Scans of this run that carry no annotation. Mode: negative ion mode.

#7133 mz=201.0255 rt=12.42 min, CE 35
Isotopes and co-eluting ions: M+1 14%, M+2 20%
	51.5055 → 144
	56.4691 → 114
	59.0136 → 999
	62.6550 → 130
	67.1240 → 138
	68.2661 → 123
	74.0926 → 128
	85.0874 → 125
	173.5543 → 423

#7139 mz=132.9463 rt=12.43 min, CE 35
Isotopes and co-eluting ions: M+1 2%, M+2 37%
	50.8970 → 227
	59.0135 → 999
	87.8915 → 252
	115.0033 → 332

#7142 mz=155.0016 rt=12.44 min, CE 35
	59.0135 → 999

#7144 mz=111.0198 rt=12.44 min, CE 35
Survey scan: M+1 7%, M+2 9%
	50.5190 → 705
	62.4265 → 766
	88.7656 → 813
	103.5074 → 784
	111.0195 → 999

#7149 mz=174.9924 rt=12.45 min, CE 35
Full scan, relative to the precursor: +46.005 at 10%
	54.0036 → 211
	59.0134 → 999
	62.0716 → 223
	123.1063 → 205

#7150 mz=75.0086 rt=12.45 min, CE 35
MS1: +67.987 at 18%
	50.0378 → 566
	58.5511 → 507
	59.4516 → 515
	60.3270 → 480
	62.0990 → 454
	63.9859 → 465
	75.0083 → 999

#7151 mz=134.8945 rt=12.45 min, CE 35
	59.0135 → 738
	67.9654 → 357
	92.0249 → 420
	123.1027 → 421
	125.9926 → 441
	134.8942 → 999

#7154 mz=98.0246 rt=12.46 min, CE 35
	55.7099 → 826
	56.7774 → 803
	59.9981 → 724
	72.4643 → 999
	82.4739 → 877

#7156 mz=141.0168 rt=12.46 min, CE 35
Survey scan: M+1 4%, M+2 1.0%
	59.0135 → 999

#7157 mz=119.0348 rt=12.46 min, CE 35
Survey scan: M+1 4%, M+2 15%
	59.0135 → 999

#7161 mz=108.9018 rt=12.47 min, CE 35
	66.9804 → 878
	75.6609 → 849
	82.3929 → 999
	96.9559 → 918

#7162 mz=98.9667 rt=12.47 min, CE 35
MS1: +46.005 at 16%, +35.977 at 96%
	51.2798 → 220
	51.2999 → 228
	59.0135 → 403
	59.7693 → 189
	60.9927 → 999
	65.8462 → 204
	69.1105 → 199
	71.4164 → 202
	91.6777 → 202
	96.4022 → 214
	97.0588 → 223

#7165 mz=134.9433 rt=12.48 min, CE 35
	59.0134 → 862
	99.9252 → 999
	130.0311 → 585

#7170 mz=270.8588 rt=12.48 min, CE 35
	59.0134 → 999
	80.9683 → 698
	158.1294 → 703
	182.8760 → 694

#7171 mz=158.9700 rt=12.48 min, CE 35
	59.0135 → 999
	61.0177 → 30

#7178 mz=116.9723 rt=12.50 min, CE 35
	53.5582 → 316
	59.0134 → 999
	60.7791 → 322
	94.9280 → 350
	99.9251 → 523
	113.7461 → 358

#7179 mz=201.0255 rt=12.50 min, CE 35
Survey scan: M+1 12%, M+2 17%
	59.0135 → 999
	73.0157 → 117
	73.0632 → 119
	182.0938 → 123

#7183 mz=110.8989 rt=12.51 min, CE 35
	54.9960 → 891
	60.9138 → 999
	75.9442 → 880

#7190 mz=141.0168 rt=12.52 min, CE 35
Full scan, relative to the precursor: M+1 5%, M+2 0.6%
	59.0135 → 999

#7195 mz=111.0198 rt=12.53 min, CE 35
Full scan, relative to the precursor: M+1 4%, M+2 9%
	50.3738 → 393
	54.5073 → 413
	74.0844 → 357
	74.6372 → 371
	80.3067 → 329
	90.2733 → 401
	94.3021 → 344
	96.3947 → 383
	106.8463 → 400
	108.6190 → 357
	111.0195 → 999

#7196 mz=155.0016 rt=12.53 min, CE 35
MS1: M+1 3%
	59.0135 → 999

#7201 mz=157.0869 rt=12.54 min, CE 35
	59.0135 → 999

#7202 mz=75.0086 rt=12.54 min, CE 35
	56.3256 → 479
	59.3113 → 496
	59.5207 → 444
	75.0083 → 999

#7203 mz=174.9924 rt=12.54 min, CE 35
	59.0135 → 999
	61.4716 → 152
	70.3421 → 189
	70.7528 → 158
	75.6005 → 178
	77.4535 → 170
	79.2350 → 195
	79.4907 → 147
	92.2688 → 169
	96.6985 → 145
	125.8722 → 172
	132.4259 → 165
	133.9929 → 178

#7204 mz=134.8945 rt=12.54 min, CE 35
	59.0134 → 999
	61.0667 → 460
	99.9253 → 781
	134.8941 → 811

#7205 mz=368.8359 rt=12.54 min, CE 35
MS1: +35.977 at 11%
	59.0135 → 391
	129.8851 → 322
	132.9459 → 999
	135.9003 → 413
	149.9969 → 472
	150.0034 → 404
	150.0096 → 499
	293.6899 → 362
	341.8922 → 369

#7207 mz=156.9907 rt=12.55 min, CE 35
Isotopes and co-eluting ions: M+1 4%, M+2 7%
	59.0135 → 999

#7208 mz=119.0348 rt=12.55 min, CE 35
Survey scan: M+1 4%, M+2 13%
	59.0136 → 999

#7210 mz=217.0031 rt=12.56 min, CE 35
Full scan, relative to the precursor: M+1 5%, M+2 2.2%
	57.6047 → 53
	59.0135 → 999
	64.6216 → 55
	72.2369 → 60
	104.6429 → 62
	124.6589 → 56
	144.1444 → 63
	151.6446 → 51
	174.9919 → 292

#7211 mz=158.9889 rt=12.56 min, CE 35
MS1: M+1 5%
	59.0135 → 999
	61.0176 → 55

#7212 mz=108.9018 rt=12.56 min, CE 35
	70.0717 → 924
	80.0406 → 937
	96.1301 → 931
	98.1180 → 793
	107.0389 → 999

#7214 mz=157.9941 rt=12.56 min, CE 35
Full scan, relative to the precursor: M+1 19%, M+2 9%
	59.0135 → 999
	60.0169 → 289

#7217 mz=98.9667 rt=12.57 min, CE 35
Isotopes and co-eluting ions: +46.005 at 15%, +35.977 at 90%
	50.9865 → 238
	54.9626 → 274
	59.0133 → 365
	60.9926 → 999

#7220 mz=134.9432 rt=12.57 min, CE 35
	55.9463 → 326
	59.0133 → 999
	68.0756 → 331
	99.9251 → 484
	101.9306 → 376

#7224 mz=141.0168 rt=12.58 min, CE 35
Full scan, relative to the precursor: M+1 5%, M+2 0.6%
	59.0135 → 999

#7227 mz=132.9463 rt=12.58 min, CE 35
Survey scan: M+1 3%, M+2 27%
	53.8913 → 163
	58.7496 → 157
	59.0135 → 999
	71.0135 → 291
	76.8557 → 162
	80.4626 → 155
	84.4534 → 177
	85.7152 → 172
	88.7905 → 163
	91.7332 → 176
	112.3584 → 189
	115.0032 → 315
	124.7969 → 171

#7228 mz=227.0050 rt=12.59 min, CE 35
	59.0135 → 999
	148.9727 → 138
	166.9830 → 193

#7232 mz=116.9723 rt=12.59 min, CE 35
	53.1142 → 305
	53.6920 → 305
	59.0133 → 999
	62.6716 → 360
	65.7805 → 324
	79.8671 → 290
	99.9255 → 580
	104.8059 → 322
	115.4215 → 317

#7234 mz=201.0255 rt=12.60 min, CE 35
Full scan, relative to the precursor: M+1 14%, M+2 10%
	59.0136 → 999
	60.9031 → 165
	114.9534 → 157
	136.0125 → 156

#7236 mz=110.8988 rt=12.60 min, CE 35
	60.5443 → 979
	61.5127 → 927
	64.6412 → 999
	71.6347 → 846
	73.1616 → 944
	76.5862 → 891
	87.8780 → 872
	100.2457 → 954

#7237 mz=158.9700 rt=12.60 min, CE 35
	59.0135 → 999
	61.0178 → 37

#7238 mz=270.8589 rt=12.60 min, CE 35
	59.0135 → 999
	90.0350 → 770
	92.0173 → 773
	116.1252 → 810
	156.0603 → 722
	182.9371 → 710
	228.7670 → 791

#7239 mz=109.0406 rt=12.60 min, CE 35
	50.8468 → 823
	63.4394 → 999
	67.0296 → 819
	73.5664 → 863
	96.1732 → 883

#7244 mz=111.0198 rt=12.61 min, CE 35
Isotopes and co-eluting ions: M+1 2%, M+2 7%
	57.7560 → 280
	69.3269 → 266
	75.9285 → 296
	103.1550 → 257
	111.0194 → 999

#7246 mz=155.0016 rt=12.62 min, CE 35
	59.0135 → 999

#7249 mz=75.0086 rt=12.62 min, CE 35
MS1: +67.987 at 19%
	52.5394 → 575
	60.8660 → 593
	62.1702 → 507
	63.3479 → 545
	69.5798 → 594
	72.9692 → 596
	75.0084 → 999

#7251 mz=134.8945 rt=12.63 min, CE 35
	59.0134 → 999
	65.0141 → 452
	73.0634 → 511
	98.9494 → 393
	99.9252 → 915
	107.0358 → 458
	134.8938 → 861

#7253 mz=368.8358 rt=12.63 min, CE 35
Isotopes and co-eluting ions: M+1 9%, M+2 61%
	51.5952 → 999
	66.2321 → 720
	78.8364 → 711
	88.1591 → 753
	113.4142 → 830
	116.9719 → 840
	139.8607 → 899
	165.6067 → 932
	166.4548 → 744
	198.6751 → 747
	252.3864 → 826
	296.5263 → 825
	321.2806 → 825

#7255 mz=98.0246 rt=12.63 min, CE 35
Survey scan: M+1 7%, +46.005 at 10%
	54.7203 → 854
	54.8664 → 894
	58.3818 → 925
	82.8918 → 999

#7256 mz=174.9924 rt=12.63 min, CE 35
	59.0135 → 999
	149.9753 → 212
	150.0188 → 255
	153.1723 → 193

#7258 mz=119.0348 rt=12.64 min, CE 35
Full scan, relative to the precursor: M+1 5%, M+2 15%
	59.0136 → 999

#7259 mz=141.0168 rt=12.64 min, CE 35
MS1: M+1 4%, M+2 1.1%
	59.0135 → 999

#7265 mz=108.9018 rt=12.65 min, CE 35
	50.0341 → 999
	74.9571 → 953
	79.0412 → 804
	87.9726 → 902

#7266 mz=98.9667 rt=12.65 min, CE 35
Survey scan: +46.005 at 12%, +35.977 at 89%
	53.8759 → 355
	59.0134 → 418
	60.9926 → 999
	61.9009 → 328
	90.2556 → 266

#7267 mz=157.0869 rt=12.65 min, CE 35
	59.0135 → 999

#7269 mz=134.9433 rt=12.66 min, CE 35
	59.0134 → 999
	71.9003 → 421
	99.9253 → 485

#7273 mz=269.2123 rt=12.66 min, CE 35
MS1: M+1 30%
	75.0457 → 249
	79.0200 → 269
	129.0969 → 292
	149.9977 → 415
	150.0163 → 353
	212.8895 → 367
	269.2115 → 999

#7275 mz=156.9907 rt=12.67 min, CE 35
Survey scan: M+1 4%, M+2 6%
	59.0135 → 999

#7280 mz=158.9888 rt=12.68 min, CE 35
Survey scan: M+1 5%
	59.0135 → 999
	61.0176 → 33

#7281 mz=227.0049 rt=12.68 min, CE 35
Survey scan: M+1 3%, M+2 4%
	55.9186 → 64
	59.0135 → 999
	148.9727 → 98
	166.9834 → 186

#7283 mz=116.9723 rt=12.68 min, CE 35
	59.0135 → 999
	73.0291 → 381
	96.1126 → 438
	99.9253 → 579
	110.0895 → 434

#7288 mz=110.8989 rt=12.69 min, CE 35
	63.7193 → 919
	68.7292 → 818
	68.8668 → 864
	68.8688 → 762
	72.2128 → 694
	83.0692 → 999
	98.5751 → 856

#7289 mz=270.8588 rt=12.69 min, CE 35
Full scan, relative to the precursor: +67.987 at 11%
	55.9326 → 464
	59.0133 → 999
	61.0478 → 422
	116.1147 → 415
	131.1390 → 454
	224.7978 → 497

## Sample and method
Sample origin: Vibrio cholerae
Acquired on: Thermo Fusion Orbitrap
Study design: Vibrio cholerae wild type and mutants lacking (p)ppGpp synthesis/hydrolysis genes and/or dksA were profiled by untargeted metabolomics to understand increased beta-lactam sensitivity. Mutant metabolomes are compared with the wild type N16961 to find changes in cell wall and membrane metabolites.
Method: hilic neg
Strain: N16961 background
Material: bacterial cells
Dataset: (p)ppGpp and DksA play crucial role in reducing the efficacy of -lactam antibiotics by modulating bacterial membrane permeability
